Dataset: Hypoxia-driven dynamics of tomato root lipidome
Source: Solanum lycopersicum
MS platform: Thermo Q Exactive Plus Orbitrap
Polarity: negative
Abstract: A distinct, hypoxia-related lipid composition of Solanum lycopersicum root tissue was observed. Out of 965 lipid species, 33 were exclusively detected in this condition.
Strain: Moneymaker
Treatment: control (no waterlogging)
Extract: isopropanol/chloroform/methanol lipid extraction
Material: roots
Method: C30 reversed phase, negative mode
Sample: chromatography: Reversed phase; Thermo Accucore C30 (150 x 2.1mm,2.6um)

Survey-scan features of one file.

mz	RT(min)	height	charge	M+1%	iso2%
256.906	26.97	1.2e5	-	-	-
201.858	26.97	1.2e5	-	-	-
338.858	26.97	1.1e5	-	-	-
117.935	26.99	5.2e5	-	-	-
112.946	26.99	2.0e5	-	-	-
113.021	27.00	7.2e4	-	-	-
146.922	27.04	1.4e5	-	-	-
293.049	27.04	7.3e4	-	-	-
144.027	27.04	6.9e4	-	-	-
129.974	27.04	6.6e4	-	-	-
220.877	27.07	2.3e5	-	-	-
929.745	27.07	2.2e5	1	60	20
216.879	27.07	2.1e5	-	-	-
154.973	27.07	1.7e5	-	-	-
146.965	27.07	1.3e5	-	-	-
224.880	27.07	1.3e5	-	-	-
218.877	27.07	1.2e5	-	-	-
170.832	27.07	1.1e5	-	-	-
195.024	27.07	1.0e5	-	-	-
163.839	27.07	9.9e4	-	-	-
239.059	27.07	9.5e4	-	-	-
165.836	27.07	9.1e4	-	-	-
187.888	27.07	7.8e4	-	-	-
168.835	27.07	7.8e4	-	-	-
196.878	27.07	6.8e4	-	-	-
172.829	27.07	6.4e4	-	-	-
112.946	27.12	1.8e5	-	-	-
243.953	27.14	1.6e5	-	-	-
199.850	27.17	6.5e4	-	-	-
113.023	27.20	2.6e5	-	-	-
274.896	27.20	1.3e5	-	-	-
134.920	27.22	6.8e4	-	-	-
239.059	27.23	7.1e4	-	-	-
955.761	27.25	4.5e5	1	70	22
241.856	27.29	1.4e5	-	-	-
243.853	27.29	8.9e4	-	-	-
280.898	27.31	5.4e5	-	-	-
234.924	27.31	9.6e4	-	-	-
384.935	27.31	9.5e4	-	-	-
348.886	27.31	8.8e4	-	-	-
711.666	27.33	2.3e5	1	62	17
112.980	27.33	2.0e5	-	-	-
112.946	27.35	1.8e5	-	-	-
146.922	27.37	9.9e4	-	-	-
113.023	27.38	2.3e5	-	-	-
943.761	27.42	4.4e5	1	63	23
113.023	27.47	2.2e5	-	-	-
957.776	27.48	3.7e5	1	64	22
112.945	27.48	2.0e5	-	-	-
112.981	27.50	1.5e5	-	-	-
157.050	27.50	7.4e4	-	-	-
146.922	27.55	9.9e4	-	-	-
969.776	27.58	5.0e5	1	73	-
130.928	27.68	1.3e5	-	-	-
210.916	27.70	2.8e5	-	-	-
113.023	27.70	2.4e5	-	-	-
983.792	27.70	1.8e5	1	62	27
214.909	27.70	1.3e5	-	-	-
226.963	27.70	9.4e4	-	-	-
329.901	27.70	8.2e4	-	-	-
195.024	27.72	1.2e5	-	-	-
281.898	27.72	9.2e4	-	-	-
278.904	27.72	7.2e4	-	-	-
112.945	27.83	2.2e5	-	-	-
114.988	27.83	1.7e5	-	-	-
739.697	27.88	1.9e5	1	62	-
113.925	27.96	3.1e5	-	-	-
228.905	27.98	5.3e5	-	-	-
997.807	28.00	1.4e5	1	57	-
113.023	28.07	2.3e5	-	-	-
112.980	28.07	2.2e5	-	-	-
985.808	28.07	1.1e5	1	50	-
176.912	28.07	8.0e4	-	-	-
753.713	28.13	2.8e5	1	47	-
112.980	28.13	2.3e5	-	-	-
243.853	28.23	2.0e5	-	-	-
234.924	28.23	1.9e5	-	-	-
293.049	28.23	1.3e5	-	-	-
281.898	28.23	1.0e5	-	-	-
144.027	28.23	1.0e5	-	-	-
292.956	28.23	7.3e4	-	-	-
213.910	28.26	4.9e5	-	-	-
243.953	28.26	2.4e5	-	-	-
340.940	28.26	7.6e4	-	-	-
134.921	28.26	6.9e4	-	-	-
129.974	28.26	6.7e4	-	-	-
112.946	28.34	1.9e5	-	-	-
767.729	28.37	8.7e4	-	-	-
317.006	28.43	2.3e5	-	-	-
117.918	28.43	1.9e5	-	-	-
112.945	28.43	1.7e5	-	-	-
112.980	28.45	2.1e5	-	-	-
146.921	28.45	1.2e5	-	-	-
302.954	28.45	9.0e4	-	-	-
270.870	28.45	7.9e4	-	-	-
251.885	28.45	7.0e4	-	-	-
118.923	28.50	3.5e5	-	-	-
112.946	28.53	2.0e5	-	-	-
112.945	28.60	2.0e5	-	-	-
113.024	28.66	1.6e5	-	-	-
192.856	28.66	1.5e5	-	-	-
154.973	28.68	2.0e5	-	-	-
170.832	28.68	1.7e5	-	-	-
293.049	28.68	1.2e5	-	-	-
168.835	28.68	1.1e5	-	-	-
112.980	28.73	2.1e5	-	-	-
248.849	28.73	1.1e5	-	-	-
795.760	28.79	3.1e5	1	55	-
296.893	28.79	9.0e4	-	-	-
241.856	28.81	3.2e5	-	-	-
113.023	28.81	2.3e5	-	-	-
163.839	28.81	2.1e5	-	-	-
146.965	28.81	2.0e5	-	-	-
165.836	28.81	1.9e5	-	-	-
172.829	28.81	1.0e5	-	-	-
167.833	28.81	7.5e4	-	-	-
188.887	28.81	7.0e4	-	-	-
144.865	28.81	6.8e4	-	-	-
190.859	28.84	2.3e5	-	-	-
249.964	28.86	2.3e5	1	25	-
268.876	28.86	1.3e5	-	-	-
116.919	28.94	5.5e5	-	-	-
117.935	28.96	4.8e5	-	-	-
321.870	28.96	9.8e4	-	-	-
112.945	29.02	1.9e5	-	-	-
397.889	29.06	1.1e5	-	-	-
246.852	29.06	9.0e4	-	-	-
455.848	29.06	8.3e4	-	-	-
127.039	29.06	7.0e4	-	-	-
112.980	29.12	2.2e5	-	-	-
348.886	29.12	1.7e5	-	-	-
319.873	29.14	2.9e5	-	-	-
217.878	29.14	6.5e4	-	-	-
113.022	29.16	2.1e5	-	-	-
823.791	29.19	1.2e5	-	-	-
112.981	29.21	1.8e5	-	-	-
113.023	29.27	2.1e5	-	-	-
333.856	29.31	1.6e5	-	-	-
338.858	29.31	9.6e4	-	-	-
250.847	29.31	6.5e4	-	-	-
132.899	29.31	6.4e4	-	-	-
335.856	29.34	1.1e5	-	-	-
112.980	29.43	2.1e5	-	-	-
113.022	29.46	1.5e5	-	-	-
330.857	29.48	1.3e5	1	16	85
136.890	29.53	3.7e5	-	-	-
112.946	29.53	1.8e5	-	-	-
334.855	29.53	1.6e5	-	-	-
336.856	29.55	2.2e5	1	14	-
135.894	29.55	1.3e5	-	-	-
150.888	29.61	1.1e5	-	-	-
113.022	29.61	7.2e4	-	-	-
113.023	29.68	2.1e5	-	-	-
112.946	29.68	1.2e5	-	-	-
112.980	29.75	2.0e5	-	-	-
121.028	29.75	1.6e5	-	-	-
212.845	29.75	7.4e4	-	-	-
138.018	29.77	1.8e5	-	-	-
137.023	29.80	1.3e5	-	-	-
103.039	29.82	1.7e5	-	-	-
113.023	29.89	1.9e5	-	-	-
162.019	29.93	1.0e5	-	-	-
112.945	30.00	1.9e5	-	-	-
211.846	30.11	8.4e4	-	-	-
113.023	30.21	2.0e5	-	-	-
174.860	30.23	1.2e5	-	-	-
112.980	30.26	2.1e5	-	-	-
213.846	30.31	1.1e5	-	-	-
211.850	30.33	2.9e5	-	-	-
180.859	30.33	1.8e5	-	-	-
177.859	30.33	1.3e5	-	-	-
165.018	30.33	8.1e4	-	-	-
112.945	30.36	1.9e5	-	-	-
208.848	30.38	4.3e5	-	-	-
214.851	30.38	3.4e5	-	-	-
136.890	30.38	2.6e5	-	-	-
112.980	30.38	2.1e5	-	-	-
178.858	30.38	1.3e5	-	-	-
182.861	30.38	7.5e4	-	-	-
206.850	30.40	5.1e5	-	-	-
214.846	30.40	2.7e5	-	-	-
176.858	30.40	8.4e4	-	-	-
113.022	30.43	1.6e5	-	-	-
179.859	30.43	7.3e4	-	-	-
112.946	30.57	2.0e5	-	-	-
216.848	30.57	1.2e5	-	-	-
210.848	30.60	5.5e5	-	-	-
201.801	30.62	1.3e5	-	-	-
112.945	30.65	1.8e5	-	-	-
179.840	30.67	1.0e5	-	-	-
175.980	30.67	9.3e4	-	-	-
113.024	30.69	2.0e5	-	-	-
181.837	30.69	1.0e5	-	-	-
113.023	30.82	2.3e5	-	-	-
112.945	30.93	2.1e5	-	-	-
292.868	30.93	1.9e5	-	-	-
193.815	30.93	6.6e4	-	-	-
113.022	30.95	9.2e4	-	-	-
199.804	30.97	5.4e5	1	3	-
319.817	30.99	1.1e5	-	-	-
